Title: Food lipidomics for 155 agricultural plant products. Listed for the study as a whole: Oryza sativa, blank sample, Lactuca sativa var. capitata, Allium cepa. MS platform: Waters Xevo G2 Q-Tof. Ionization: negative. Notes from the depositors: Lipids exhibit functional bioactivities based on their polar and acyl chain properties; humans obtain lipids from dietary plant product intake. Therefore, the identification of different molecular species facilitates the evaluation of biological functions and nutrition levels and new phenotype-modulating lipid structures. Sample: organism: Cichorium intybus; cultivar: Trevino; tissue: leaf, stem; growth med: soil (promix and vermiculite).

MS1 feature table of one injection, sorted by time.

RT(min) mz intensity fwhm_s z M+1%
2.03 714.407 1.8e2 2 - -
2.03 671.467 4.3e2 8 1 54
2.03 106.039 1.6e2 1 - -
2.04 659.412 2.6e2 1 - -
2.04 742.413 1.8e2 2 - -
2.05 137.011 3.9e2 2 - -
2.05 478.295 2.9e2 2 - -
2.05 160.842 2.4e2 2 - -
2.05 784.478 1.9e2 2 - -
2.05 158.976 5.3e2 4 - -
2.05 693.447 3.7e2 4 - -
2.05 195.811 3.2e2 3 - -
2.05 160.847 3.0e2 2 - -
2.06 967.455 4.2e2 4 - -
2.06 669.450 4.0e2 3 - -
2.06 905.465 3.9e2 3 - -
2.06 906.471 3.7e2 4 - -
2.06 261.889 3.2e2 2 - -
2.06 713.405 2.6e2 4 - -
2.06 210.948 2.4e2 2 - -
2.06 118.924 1.6e2 3 - -
2.06 933.488 3.5e2 2 - -
2.07 320.717 2.1e2 3 - -
2.07 719.431 2.0e2 1 - -
2.07 785.488 1.6e2 4 - -
2.07 199.808 3.2e2 2 - -
2.07 781.446 2.0e2 4 - -
2.08 908.477 2.1e2 2 - -
2.08 793.402 2.0e2 2 - -
2.08 917.496 5.7e2 1 - -
2.08 538.329 3.9e2 3 - -
2.08 656.211 3.5e2 3 - -
2.08 134.034 1.5e2 3 - -
2.10 768.451 6.9e2 2 - -
2.10 869.485 2.8e2 3 - -
2.10 255.824 2.7e2 5 - -
2.10 144.883 1.8e2 3 - -
2.11 261.891 3.0e2 1 - -
2.11 177.905 2.3e2 2 - -
2.11 770.456 1.9e2 1 - -
2.11 210.952 1.9e2 5 - -
2.12 180.841 4.8e2 3 - -
2.13 160.840 1.9e2 3 - -
2.13 769.453 4.2e2 2 - -
2.13 563.340 4.8e2 3 - -
2.14 671.469 6.4e2 4 - -
2.14 1058.669 2.2e2 2 - -
2.14 806.459 1.6e2 1 - -
2.14 219.843 4.9e2 2 - -
2.14 744.450 1.7e2 3 - -
2.15 612.383 5.9e2 2 - -
2.15 662.339 6.0e2 4 - -
2.15 656.393 4.3e2 5 1 45
2.15 656.145 1.8e2 3 - -
2.15 870.492 1.8e2 4 - -
2.15 107.020 1.8e2 3 - -
2.16 171.137 2.2e2 2 - -
2.16 602.328 1.7e2 3 - -
2.16 1059.680 1.5e2 3 - -
2.17 696.459 2.3e2 6 - -
2.17 134.037 1.8e2 4 - -
2.18 221.847 2.7e2 4 - -
2.19 600.345 4.4e2 4 - -
2.19 627.350 3.9e2 3 - -
2.19 197.807 3.3e2 3 - -
2.19 673.248 4.2e2 3 - -
2.19 756.310 2.4e2 2 - -
2.19 675.390 4.6e2 3 - -
2.19 195.807 4.3e2 3 - -
2.20 751.430 2.7e2 3 - -
2.20 750.421 1.9e2 3 - -
2.20 580.333 1.5e2 3 - -
2.21 563.345 4.5e2 3 1 57
2.21 752.402 3.7e2 1 - -
2.21 221.841 3.5e2 2 - -
2.21 866.502 2.1e2 3 - -
2.22 785.475 2.4e2 2 - -
2.22 160.841 1.6e2 3 - -
2.22 329.052 3.4e2 1 - -
2.22 401.092 3.0e2 2 - -
2.22 749.478 2.6e2 2 - -
2.22 693.453 3.4e2 3 - -
2.22 134.863 2.3e2 2 - -
2.22 756.417 2.2e2 2 - -
2.22 107.026 2.0e2 2 - -
2.22 303.940 1.5e2 2 - -
2.23 210.946 2.2e2 2 - -
2.23 257.821 2.7e2 2 - -
2.23 696.457 2.2e2 2 - -
2.24 785.464 4.0e2 3 - -
2.24 669.461 2.2e2 2 - -
2.24 807.390 1.6e2 1 - -
2.24 221.841 4.8e2 4 - -
2.24 748.483 3.2e2 3 - -
2.24 223.842 1.7e2 4 - -
2.24 967.559 1.6e2 4 - -
2.25 611.376 3.7e2 2 - -
2.25 195.812 5.1e2 2 - -
2.25 137.036 1.5e2 4 - -
2.26 219.846 6.2e2 7 - -
2.26 455.351 5.2e2 2 - -
2.26 695.441 3.9e2 2 - -
2.26 255.821 3.8e2 2 - -
2.27 174.955 1.5e2 4 - -
2.27 271.229 5.6e2 3 - -
2.27 160.841 2.3e2 2 - -
2.27 136.053 2.5e2 2 - -
2.27 478.140 2.4e2 2 - -
2.27 107.026 2.2e2 2 - -
2.28 693.433 2.7e2 3 - -
2.28 611.387 2.5e2 5 - -
2.28 123.055 2.2e2 7 - -
2.28 144.879 2.2e2 2 - -
2.28 322.711 1.6e2 2 - -
2.28 187.942 1.6e2 6 - -
2.28 786.499 1.5e2 3 - -
2.29 162.841 2.1e2 3 - -
2.30 195.811 5.2e2 3 - -
2.30 662.424 2.8e2 2 - -
2.30 101.935 2.2e2 4 - -
2.30 320.714 1.7e2 3 - -
2.30 812.505 4.2e2 3 - -
2.31 844.506 3.4e2 5 - -
2.31 812.524 2.3e2 4 - -
2.31 795.452 1.7e2 4 - -
2.32 727.412 1.7e2 3 - -
2.33 792.456 4.2e2 4 - -
2.33 870.282 4.0e2 3 1 37
2.33 696.480 2.1e2 2 - -
2.33 747.428 2.0e2 3 - -
2.34 708.434 5.6e2 2 - -
2.34 1163.790 4.2e2 4 - -
2.35 676.420 3.9e2 3 - -
2.35 501.359 3.7e2 3 - -
2.35 825.371 1.7e2 4 - -
2.36 109.042 4.4e2 2 - -
2.36 618.191 3.8e2 3 - -
2.36 584.282 2.8e2 3 - -
2.36 773.459 1.7e2 4 - -
2.36 574.251 1.6e2 3 - -
2.36 620.199 1.5e2 4 - -
2.36 616.194 5.1e2 3 - -
2.36 676.206 4.2e2 2 - -
2.37 688.424 3.3e2 2 - -
2.37 660.423 3.1e2 2 - -
2.37 677.425 1.6e2 2 - -
2.38 671.470 5.4e2 11 - -
2.38 377.144 3.0e2 3 - -
2.38 1014.577 2.3e2 2 - -
2.38 378.147 2.2e2 2 - -
2.38 720.448 1.7e2 2 - -
2.38 879.423 2.4e2 2 - -
2.38 255.826 2.1e2 3 - -
2.38 871.526 2.0e2 3 - -
2.39 870.507 5.4e2 3 - -
2.39 1013.573 4.2e2 5 - -
2.39 792.482 3.4e2 2 - -
2.39 672.470 2.4e2 4 - -
2.39 719.449 2.0e2 2 - -
2.39 697.474 3.8e2 2 - -
2.39 406.150 1.9e2 4 - -
2.39 107.026 1.6e2 1 - -
2.40 783.451 6.5e2 1 - -
2.40 221.843 4.7e2 5 - -
2.40 607.395 3.0e2 3 - -
2.40 695.466 6.7e2 3 - -
2.40 691.464 1.8e2 3 - -
2.41 176.846 6.8e2 3 - -
2.41 693.442 4.0e2 2 - -
2.41 799.480 6.2e2 4 - -
2.41 662.405 3.4e2 2 - -
2.41 693.457 5.6e2 4 - -
2.41 406.142 2.8e2 4 - -
2.42 637.384 3.2e2 3 - -
2.42 707.435 3.0e2 2 - -
2.42 784.483 2.6e2 3 - -
2.42 455.360 6.4e2 2 - -
2.42 853.480 3.9e2 5 - -
2.42 162.840 3.4e2 1 - -
2.42 199.800 2.9e2 3 - -
2.42 610.371 2.7e2 3 - -
2.43 789.458 4.1e2 2 - -
2.43 144.880 2.1e2 2 - -
2.43 320.716 2.1e2 2 - -
2.43 101.934 1.5e2 3 - -
2.43 729.440 3.4e2 1 - -
2.43 144.922 3.1e2 1 - -
2.43 255.825 2.4e2 3 - -
2.44 718.465 4.7e2 1 - -
2.44 791.468 2.6e2 3 - -
2.44 870.514 2.5e2 2 - -
2.45 673.484 4.4e2 2 - -
2.45 663.419 3.3e2 2 - -
2.45 816.493 2.1e2 2 - -
2.46 717.438 3.8e2 1 - -
2.46 160.841 2.4e2 1 - -
2.46 696.469 2.4e2 2 - -
2.46 169.881 1.5e2 3 - -
2.47 144.883 2.0e2 2 - -
2.47 219.848 6.6e2 2 - -
2.48 180.842 5.9e2 5 - -
2.48 851.457 2.8e2 3 - -
2.48 1147.659 2.1e2 2 - -
2.48 894.513 2.9e2 3 - -
2.49 695.466 4.3e2 5 - -
2.49 144.880 3.6e2 2 - -
2.49 605.380 2.5e2 1 - -
2.49 174.953 2.0e2 2 - -
2.49 672.484 2.4e2 2 - -
2.50 893.512 6.0e2 2 - -
2.50 694.446 3.4e2 2 - -
2.50 868.496 2.7e2 1 - -
2.50 255.817 1.8e2 3 - -
2.51 843.510 5.0e2 1 - -
2.51 605.388 3.3e2 4 - -
2.51 696.481 2.6e2 2 - -
2.52 841.503 4.5e2 2 - -
2.52 805.532 2.1e2 2 - -
2.52 748.467 4.2e2 2 - -
2.52 665.423 2.9e2 3 - -
2.52 905.490 1.5e2 2 - -
2.53 257.821 3.1e2 3 - -
2.53 841.488 7.0e2 1 - -
2.53 669.451 3.1e2 2 - -
2.54 843.491 1.8e2 2 - -
2.54 664.428 7.3e2 3 - -
2.54 695.454 6.2e2 3 - -
2.54 109.041 5.8e2 3 - -
2.54 197.809 3.2e2 2 - -
2.55 653.420 4.0e2 2 - -
2.55 854.478 2.3e2 3 - -
2.55 662.449 2.3e2 3 - -
2.55 691.439 2.2e2 3 - -
2.56 762.252 2.3e2 2 - -
2.56 884.526 1.7e2 4 - -
2.56 747.478 3.6e2 2 - -
2.57 671.468 6.7e2 5 - -
2.57 756.443 2.7e2 3 - -
2.57 320.719 2.0e2 2 - -
2.57 772.464 2.9e2 3 - -
2.57 162.839 2.1e2 1 - -
2.57 160.839 1.8e2 3 - -
2.58 796.477 6.5e2 2 - -
2.58 694.455 5.6e2 1 - -
2.58 174.959 2.2e2 1 - -
2.58 695.478 6.2e2 2 - -
2.58 693.452 6.0e2 2 - -
2.58 853.516 5.9e2 3 - -
2.58 109.042 5.1e2 2 - -
2.59 842.495 2.9e2 2 - -
2.59 691.428 1.7e2 1 - -
2.59 853.482 6.1e2 2 - -
2.59 672.468 3.3e2 3 - -
2.59 662.411 2.8e2 2 - -
2.59 199.808 2.5e2 3 - -
2.59 849.503 2.1e2 1 - -
2.59 965.482 1.9e2 4 - -
2.60 755.453 2.6e2 2 - -
2.60 123.055 1.6e2 4 - -
2.60 158.975 5.4e2 3 - -
2.60 805.513 5.0e2 4 - -
2.60 199.804 2.5e2 4 - -
2.61 195.810 4.1e2 3 - -
2.61 454.334 4.0e2 1 - -
2.61 867.510 3.3e2 5 - -
2.61 413.332 3.0e2 1 - -
2.61 853.530 4.7e2 2 - -
2.61 694.454 2.9e2 2 - -
2.61 821.501 1.5e2 1 - -
2.62 109.040 7.0e2 2 - -
2.62 806.502 1.9e2 3 - -
2.63 695.467 6.7e2 11 - -
2.63 197.807 6.4e2 4 - -
2.63 255.822 4.2e2 3 - -
2.63 849.491 2.2e2 3 - -
2.63 142.883 2.2e2 2 - -
2.64 645.424 4.6e2 2 - -
2.64 162.842 2.1e2 4 - -
2.64 673.486 2.0e2 3 - -
2.64 855.483 1.8e2 4 - -
2.65 696.471 3.8e2 7 - -
2.65 199.804 4.0e2 1 - -
2.65 180.838 4.9e2 8 - -
2.65 413.327 3.6e2 3 - -
2.65 882.448 2.8e2 2 - -
2.65 660.412 1.6e2 2 - -
2.65 123.052 1.6e2 2 - -
2.66 158.978 5.8e2 1 - -
2.66 257.823 2.4e2 2 - -
2.66 673.474 1.7e2 2 - -
2.66 398.133 4.4e2 2 - -
2.66 697.478 2.5e2 2 - -
2.67 159.977 2.3e2 2 - -
2.67 903.494 1.9e2 2 - -
2.68 379.155 4.3e2 3 - -
2.68 793.471 2.2e2 3 - -
2.68 842.507 2.1e2 2 - -
2.68 987.554 4.5e2 3 - -
2.69 669.458 3.8e2 4 - -
2.69 691.424 2.6e2 4 - -
2.69 1003.542 2.3e2 1 - -
2.69 160.841 1.9e2 1 - -
2.69 760.252 3.0e2 1 - -
2.69 137.035 2.3e2 1 - -
2.69 692.444 1.9e2 2 - -
2.69 144.920 1.8e2 1 - -
2.70 636.386 4.3e2 2 - -
2.70 995.550 4.2e2 3 - -
2.70 967.552 7.3e2 1 1 38
2.70 714.439 2.6e2 4 - -
2.70 320.721 2.2e2 2 - -
2.70 999.553 6.2e2 1 - -
2.70 769.452 3.6e2 3 - -
2.70 257.820 3.4e2 2 - -
2.70 762.255 3.1e2 3 - -
2.70 199.805 2.0e2 2 - -
2.71 950.558 2.5e2 3 - -
2.72 987.538 5.2e2 5 1 74
2.72 635.379 4.4e2 2 - -
2.72 952.562 3.5e2 6 - -
2.72 142.884 1.9e2 2 - -
2.72 136.051 1.6e2 4 - -
2.72 731.450 7.3e2 3 1 35
2.72 637.386 2.2e2 4 - -
2.72 320.715 2.0e2 2 - -
2.72 752.453 1.8e2 3 - -
2.73 951.565 6.6e2 3 - -
2.73 949.558 4.2e2 3 - -
2.73 849.506 7.1e2 6 - -
2.73 967.564 4.6e2 2 - -
2.73 989.554 1.8e2 3 - -
2.74 732.459 2.1e2 2 - -
2.74 130.039 2.1e2 2 - -
2.74 1128.528 1.5e2 2 - -
2.74 694.462 4.5e2 1 - -
2.74 757.472 2.0e2 2 - -
2.74 106.043 1.8e2 6 - -
2.75 669.439 2.5e2 1 - -
2.75 159.976 1.9e2 3 - -
2.75 990.533 1.8e2 2 - -
2.75 696.461 3.2e2 4 - -
2.75 557.107 3.1e2 2 - -
2.75 886.541 2.1e2 4 - -
2.75 829.471 1.8e2 1 - -
2.75 485.067 4.6e2 2 - -
2.75 219.843 3.9e2 4 - -
2.75 465.304 3.6e2 2 - -
2.75 988.556 1.6e2 2 - -
2.76 645.411 3.9e2 1 - -
2.76 322.718 2.9e2 2 - -
2.76 763.462 1.8e2 2 - -
2.77 672.473 3.0e2 2 - -
2.77 691.434 1.9e2 4 - -
2.78 829.486 2.6e2 2 - -
2.78 858.445 3.8e2 2 - -
2.78 832.486 2.4e2 3 - -
2.79 697.480 2.9e2 8 - -
2.79 757.472 3.8e2 2 - -
2.79 107.026 3.6e2 2 - -
2.79 838.521 2.0e2 3 - -
2.80 831.481 4.8e2 2 - -
2.80 199.801 4.3e2 3 - -
2.80 123.060 3.0e2 3 - -
2.80 672.462 2.8e2 2 - -
2.80 848.518 2.5e2 3 - -
2.80 669.443 2.4e2 2 - -
2.81 195.812 5.2e2 5 - -
2.81 177.899 1.9e2 2 - -
2.81 995.554 1.8e2 2 - -
2.81 322.710 1.5e2 3 - -
2.81 158.977 7.0e2 6 - -
2.82 874.539 2.2e2 2 - -
2.83 257.820 2.4e2 3 - -
2.83 160.840 2.2e2 5 - -
2.83 255.828 2.2e2 3 - -
2.84 695.462 6.8e2 3 - -
2.84 694.461 3.6e2 2 - -
2.84 134.034 2.9e2 1 - -
2.84 144.884 3.3e2 2 - -
2.84 696.474 2.8e2 7 - -
2.84 645.424 2.8e2 4 - -
2.84 142.885 2.3e2 2 - -
2.85 669.457 3.9e2 3 - -
2.85 670.448 2.3e2 1 - -
2.86 691.443 3.7e2 3 - -
2.86 664.457 2.1e2 3 - -
2.86 833.504 2.3e2 3 - -
2.87 697.490 3.5e2 4 - -
2.87 759.487 2.5e2 3 - -
2.87 199.803 2.5e2 4 - -
2.87 144.923 2.0e2 3 - -
2.88 694.450 5.1e2 2 - -
2.88 834.511 1.6e2 2 - -
2.88 101.937 2.2e2 2 - -
2.89 997.573 5.0e2 3 - -
2.89 672.480 3.6e2 4 - -
2.89 162.840 3.0e2 2 - -
2.89 257.820 2.5e2 2 - -
2.89 850.502 1.5e2 2 - -
2.89 144.884 4.0e2 2 - -
